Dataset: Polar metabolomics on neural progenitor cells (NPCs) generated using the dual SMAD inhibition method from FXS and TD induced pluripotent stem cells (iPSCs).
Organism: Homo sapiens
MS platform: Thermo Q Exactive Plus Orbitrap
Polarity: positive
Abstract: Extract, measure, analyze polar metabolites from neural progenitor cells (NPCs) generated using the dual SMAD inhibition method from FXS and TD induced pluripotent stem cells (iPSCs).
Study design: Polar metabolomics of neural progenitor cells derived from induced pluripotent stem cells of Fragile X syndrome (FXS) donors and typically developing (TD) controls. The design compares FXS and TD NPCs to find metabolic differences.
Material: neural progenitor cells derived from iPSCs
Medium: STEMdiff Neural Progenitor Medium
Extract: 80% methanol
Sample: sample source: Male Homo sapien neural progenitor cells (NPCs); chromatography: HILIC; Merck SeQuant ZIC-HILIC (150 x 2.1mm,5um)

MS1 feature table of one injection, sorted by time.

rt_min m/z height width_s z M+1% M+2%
6.01 192.024 3.8e5 14 - - -
6.01 204.087 3.6e5 36 - - -
6.01 266.074 2.2e5 13 - - -
6.01 222.097 1.4e5 37 - - -
6.01 89.071 1.2e5 125 - - -
6.01 284.073 7.8e4 23 - - -
6.01 188.093 7.8e4 40 - - -
6.01 267.154 7.3e4 11 - - -
6.01 190.082 6.4e4 11 - - -
6.01 207.998 5.2e4 7 - - -
6.01 106.053 4.9e4 10 - - -
6.01 223.173 4.0e4 9 - - -
6.04 244.092 4.4e5 13 - - -
6.04 220.133 1.5e5 113 - - -
6.04 258.108 1.1e5 17 - - -
6.04 532.439 1.0e5 47 - - -
6.04 128.143 6.8e4 39 - - -
6.04 210.196 4.2e4 9 - - -
6.04 169.122 4.0e4 11 - - -
6.06 190.107 2.4e5 56 - - -
6.06 186.076 1.8e5 31 - - -
6.06 176.092 1.1e5 44 - - -
6.06 194.102 1.1e5 20 - - -
6.06 448.290 7.2e4 43 - - -
6.06 103.087 6.6e4 34 - - -
6.06 251.070 6.3e4 14 - - -
6.06 134.117 5.7e4 26 - - -
6.06 82.066 5.3e4 29 - - -
6.06 142.159 3.9e4 14 - - -
6.08 514.249 5.7e5 43 - - -
6.08 261.076 6.0e4 16 - - -
6.08 153.066 5.5e4 21 - - -
6.08 169.097 5.4e4 26 - - -
6.08 112.112 4.6e4 11 - - -
6.08 708.510 4.2e4 17 - - -
6.11 163.075 1.3e5 51 - - -
6.13 157.061 3.3e5 14 - - -
6.13 138.066 2.1e5 111 - - -
6.13 120.972 6.4e4 16 - - -
6.13 205.118 5.2e4 11 - - -
6.13 515.412 4.8e4 19 - - -
6.13 165.113 4.3e4 11 - - -
6.16 105.045 6.9e4 29 - - -
6.16 400.887 6.2e4 30 - - -
6.16 200.201 4.8e4 31 - - -
6.18 141.051 1.3e5 46 - - -
6.18 159.157 9.1e4 47 - - -
6.18 154.086 6.2e4 44 - - -
6.18 156.102 5.5e4 36 - - -
6.20 149.060 1.5e5 124 - - -
6.20 238.012 1.2e5 19 - - -
6.20 227.114 9.3e4 31 - - -
6.20 122.006 8.6e4 27 - - -
6.20 186.944 6.5e4 17 - - -
6.20 211.133 5.3e4 23 - - -
6.20 209.154 4.4e4 24 - - -
6.23 187.108 4.4e5 21 1 13 -
6.23 216.030 3.8e5 19 - - -
6.23 146.027 3.3e5 21 - - -
6.23 152.057 2.7e5 13 - - -
6.23 125.038 1.4e5 48 - - -
6.23 396.916 7.3e4 11 - - -
6.23 322.910 6.4e4 13 - - -
6.23 391.960 4.4e4 7 - - -
6.23 488.394 4.2e4 9 - - -
6.25 128.954 5.8e5 40 - - -
6.25 158.027 2.4e5 41 - - -
6.25 150.077 9.0e4 20 - - -
6.25 174.039 5.1e4 7 - - -
6.25 198.112 5.1e4 24 - - -
6.25 105.034 4.2e4 13 - - -
6.28 100.022 9.6e4 24 - - -
6.28 165.068 5.8e4 36 - - -
6.28 166.107 4.6e4 9 - - -
6.30 302.123 1.9e5 16 - - -
6.30 203.139 8.9e4 14 - - -
6.30 535.628 4.6e4 20 - - -
6.30 200.237 4.2e4 7 - - -
6.32 196.044 1.5e5 24 - - -
6.32 147.076 1.2e5 24 - - -
6.32 170.117 7.7e4 16 - - -
6.32 238.074 7.3e4 17 - - -
6.32 236.149 6.0e4 41 - - -
6.35 257.074 1.8e5 11 - - -
6.35 221.074 1.6e5 16 - - -
6.35 220.040 9.2e4 14 - - -
6.35 288.203 8.9e4 20 - - -
6.35 229.118 6.6e4 19 - - -
6.35 154.990 6.1e4 34 - - -
6.35 313.175 5.9e4 11 - - -
6.35 205.086 5.2e4 24 - - -
6.35 252.144 5.2e4 10 - - -
6.35 168.065 5.2e4 27 - - -
6.35 365.206 4.8e4 26 - - -
6.35 164.930 4.5e4 13 - - -
6.37 122.071 5.9e5 100 - - -
6.37 130.086 5.8e5 16 1 7 -
6.37 129.102 5.0e5 17 - - -
6.37 122.081 4.5e5 43 - - -
6.37 244.079 3.6e5 34 - - -
6.37 277.199 3.5e5 121 - - -
6.37 118.082 1.9e5 9 - - -
6.37 217.118 1.7e5 23 - - -
6.37 188.054 1.5e5 14 - - -
6.37 174.998 1.5e5 16 - - -
6.37 197.053 1.2e5 13 - - -
6.37 118.092 8.7e4 10 - - -
6.37 560.470 8.7e4 43 - - -
6.37 238.086 7.8e4 11 - - -
6.37 212.084 6.9e4 33 - - -
6.37 224.112 6.0e4 24 - - -
6.37 154.134 6.0e4 23 - - -
6.37 209.069 5.9e4 16 - - -
6.37 354.078 5.2e4 6 - - -
6.37 244.097 5.0e4 13 - - -
6.37 115.050 4.8e4 26 - - -
6.37 169.122 4.5e4 14 - - -
6.37 133.061 4.2e4 9 - - -
6.37 121.032 4.1e4 7 - - -
6.37 192.102 3.9e4 19 - - -
6.39 222.108 1.9e5 14 - - -
6.39 158.045 1.3e5 17 - - -
6.39 190.120 1.1e5 13 - - -
6.39 301.111 9.7e4 9 - - -
6.39 263.135 8.8e4 11 - - -
6.39 238.180 6.8e4 44 - - -
6.39 198.124 6.1e4 33 - - -
6.39 156.991 5.4e4 27 - - -
6.39 108.045 4.6e4 33 - - -
6.42 162.050 4.4e5 13 - - -
6.42 215.154 3.2e5 6 - - -
6.42 535.294 1.5e5 10 - - -
6.42 320.143 1.2e5 11 - - -
6.42 364.171 1.1e5 17 - - -
6.42 356.184 1.0e5 11 - - -
6.42 159.100 1.0e5 19 - - -
6.42 298.161 1.0e5 11 - - -
6.42 212.105 8.2e4 24 - - -
6.42 416.373 8.1e4 43 - - -
6.42 198.974 7.4e4 10 - - -
6.42 135.092 7.3e4 23 - - -
6.42 428.275 7.2e4 37 - - -
6.42 112.076 6.9e4 43 - - -
6.42 245.136 6.9e4 23 - - -
6.42 133.076 6.8e4 16 - - -
6.42 165.091 6.1e4 34 - - -
6.42 112.112 5.9e4 16 - - -
6.42 286.237 5.3e4 41 - - -
6.42 120.056 5.1e4 23 - - -
6.44 175.071 2.2e5 14 - - -
6.44 202.043 1.9e5 14 - - -
6.44 339.264 1.9e5 40 - - -
6.44 193.095 1.4e5 54 - - -
6.44 196.064 1.0e5 13 - - -
6.44 149.071 8.4e4 47 - - -
6.44 234.097 8.0e4 14 - - -
6.44 111.044 6.8e4 11 - - -
6.44 237.052 5.9e4 11 - - -
6.44 155.010 5.8e4 10 - - -
6.44 153.091 5.5e4 34 - - -
6.44 232.075 4.5e4 9 - - -
6.47 240.142 8.8e4 51 - - -
6.47 160.116 8.5e4 47 - - -
6.49 544.457 7.3e4 43 - - -
6.49 73.078 4.5e4 9 - - -
6.51 310.176 2.1e5 23 - - -
6.51 306.080 1.7e5 11 - - -
6.51 250.201 1.6e5 26 - - -
6.51 153.077 8.7e4 46 - - -
6.51 158.117 6.5e4 43 - - -
6.51 94.045 6.2e4 44 - - -
6.51 162.102 5.9e4 24 - - -
6.54 194.102 2.7e5 21 - - -
6.54 380.241 1.4e5 47 - - -
6.54 534.960 1.2e5 24 - - -
6.54 308.091 9.6e4 47 - - -
6.54 161.111 8.5e4 33 - - -
6.54 220.925 6.8e4 23 - - -
6.56 284.099 1.5e5 16 - - -
6.56 141.139 1.1e5 19 - - -
6.56 270.144 6.9e4 17 - - -
6.56 237.196 6.1e4 43 - - -
6.58 200.027 2.0e5 11 - - -
6.58 101.116 1.0e5 23 - - -
6.58 261.120 9.9e4 27 - - -
6.58 94.066 8.2e4 34 - - -
6.61 116.681 5.9e5 14 - - -
6.61 115.465 5.7e5 14 - - -
6.61 327.158 3.9e5 17 - - -
6.61 378.132 2.6e5 18 - - -
6.61 294.129 1.8e5 13 - - -
6.61 75.056 1.8e5 34 - - -
6.61 186.221 1.1e5 27 - - -
6.61 257.124 1.1e5 18 - - -
6.63 138.053 5.9e5 8 - - -
6.63 101.108 5.7e5 11 - - -
6.63 390.148 2.8e5 8 - - -
6.63 297.079 2.8e5 16 - - -
6.63 114.111 1.6e5 23 - - -
6.63 95.086 1.1e5 114 - - -
